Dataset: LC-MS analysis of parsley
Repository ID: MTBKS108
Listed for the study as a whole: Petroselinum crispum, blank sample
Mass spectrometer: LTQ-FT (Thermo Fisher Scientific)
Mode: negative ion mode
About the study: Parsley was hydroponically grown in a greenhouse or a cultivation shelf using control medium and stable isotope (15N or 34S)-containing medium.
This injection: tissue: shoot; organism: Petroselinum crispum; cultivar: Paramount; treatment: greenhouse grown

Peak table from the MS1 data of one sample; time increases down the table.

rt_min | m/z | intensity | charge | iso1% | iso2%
45.73 | 325.093 | 7.8e4 | 1 | 21 | -
45.73 | 843.105 | 5.9e4 | - | - | -
45.73 | 581.575 | 5.2e4 | - | - | -
45.73 | 1129.327 | 5.1e4 | 1 | 90 | -
45.73 | 526.188 | 4.3e4 | - | - | -
45.73 | 526.199 | 3.7e4 | - | - | -
45.73 | 581.587 | 3.7e4 | - | - | -
45.73 | 560.327 | 3.5e4 | - | - | -
45.73 | 748.650 | 3.4e4 | - | - | -
45.73 | 516.978 | 3.4e4 | - | - | -
45.73 | 881.267 | 3.2e4 | 1 | 57 | 43
45.73 | 757.211 | 2.6e4 | - | - | -
45.73 | 1361.295 | 2.5e4 | - | - | -
45.73 | 469.148 | 2.4e4 | - | - | -
45.73 | 483.724 | 2.1e4 | - | - | -
45.73 | 482.104 | 2.0e4 | - | - | -
45.73 | 1087.316 | 2.0e4 | - | - | -
45.73 | 516.237 | 1.8e4 | - | - | -
45.77 | 1409.425 | 8.5e4 | 1 | 81 | 36
45.77 | 470.131 | 5.1e4 | - | - | -
45.77 | 614.744 | 5.0e4 | - | - | -
45.77 | 815.253 | 4.9e4 | - | - | -
45.77 | 1381.242 | 3.6e4 | - | - | -
45.77 | 526.220 | 3.4e4 | - | - | -
45.77 | 561.200 | 3.3e4 | - | - | -
45.77 | 187.861 | 2.8e4 | - | - | -
45.77 | 1125.885 | 2.7e4 | - | - | -
45.77 | 563.838 | 2.7e4 | - | - | -
45.77 | 673.227 | 2.3e4 | - | - | -
45.77 | 442.015 | 2.2e4 | - | - | -
45.77 | 413.146 | 2.0e4 | - | - | -
45.77 | 480.496 | 2.0e4 | - | - | -
45.77 | 559.456 | 1.9e4 | - | - | -
45.77 | 1085.339 | 1.8e4 | - | - | -
45.77 | 789.300 | 1.8e4 | - | - | -
45.80 | 933.361 | 6.7e4 | 1 | 65 | -
45.80 | 829.278 | 6.4e4 | 1 | 35 | -
45.80 | 650.012 | 5.3e4 | - | - | -
45.80 | 612.651 | 4.9e4 | - | - | -
45.80 | 1229.287 | 4.9e4 | - | - | -
45.80 | 964.835 | 4.9e4 | - | - | -
45.80 | 959.690 | 3.9e4 | - | - | -
45.80 | 613.904 | 3.8e4 | - | - | -
45.80 | 1120.626 | 3.7e4 | - | - | -
45.80 | 817.261 | 3.6e4 | - | - | -
45.80 | 690.638 | 3.6e4 | - | - | -
45.80 | 875.319 | 3.6e4 | 1 | 47 | -
45.80 | 847.074 | 2.7e4 | - | - | -
45.80 | 675.755 | 2.6e4 | - | - | -
45.80 | 1133.412 | 2.5e4 | 1 | 75 | -
45.80 | 939.338 | 2.3e4 | - | - | -
45.80 | 1075.370 | 2.3e4 | - | - | -
45.80 | 939.197 | 2.1e4 | - | - | -
45.84 | 469.125 | 6.2e4 | - | - | -
45.84 | 750.211 | 5.0e4 | - | - | -
45.84 | 962.255 | 4.8e4 | - | - | -
45.84 | 517.722 | 4.7e4 | - | - | -
45.84 | 650.033 | 4.6e4 | - | - | -
45.84 | 1387.347 | 4.3e4 | - | - | -
45.84 | 1315.363 | 4.2e4 | - | - | -
45.84 | 677.026 | 3.8e4 | - | - | -
45.84 | 747.096 | 3.6e4 | - | - | -
45.84 | 519.215 | 3.6e4 | 1 | 45 | -
45.84 | 736.697 | 3.6e4 | - | - | -
45.84 | 1124.126 | 3.5e4 | - | - | -
45.84 | 562.077 | 3.5e4 | - | - | -
45.84 | 613.921 | 3.4e4 | - | - | -
45.84 | 509.225 | 3.4e4 | - | - | -
45.84 | 1122.373 | 3.3e4 | - | - | -
45.84 | 690.659 | 3.3e4 | - | - | -
45.84 | 1127.648 | 3.2e4 | - | - | -
45.84 | 481.138 | 3.1e4 | - | - | -
45.84 | 1034.247 | 2.9e4 | - | - | -
45.84 | 552.520 | 2.7e4 | - | - | -
45.84 | 518.841 | 2.7e4 | - | - | -
45.84 | 846.078 | 2.5e4 | - | - | -
45.84 | 480.462 | 2.4e4 | - | - | -
45.84 | 479.855 | 2.3e4 | - | - | -
45.84 | 480.469 | 2.2e4 | - | - | -
45.84 | 518.467 | 2.2e4 | - | - | -
45.84 | 1354.011 | 2.2e4 | - | - | -
45.84 | 1227.797 | 2.1e4 | - | - | -
45.84 | 1075.333 | 2.1e4 | - | - | -
45.84 | 1017.290 | 2.0e4 | - | - | -
45.84 | 409.277 | 2.0e4 | - | - | -
45.84 | 1004.573 | 1.9e4 | - | - | -
45.84 | 966.130 | 1.9e4 | - | - | -
45.84 | 463.219 | 1.8e4 | - | - | -
45.84 | 663.268 | 1.8e4 | - | - | -
45.84 | 502.294 | 1.8e4 | - | - | -
45.84 | 425.146 | 1.7e4 | - | - | -
45.88 | 798.213 | 9.5e4 | 1 | 41 | -
45.88 | 769.191 | 6.3e4 | 1 | 52 | -
45.88 | 581.597 | 5.9e4 | - | - | -
45.88 | 526.206 | 5.2e4 | - | - | -
45.88 | 1286.841 | 4.7e4 | - | - | -
45.88 | 480.452 | 3.9e4 | - | - | -
45.88 | 973.393 | 3.6e4 | 1 | 44 | -
45.88 | 736.681 | 3.4e4 | - | - | -
45.88 | 1105.009 | 3.4e4 | - | - | -
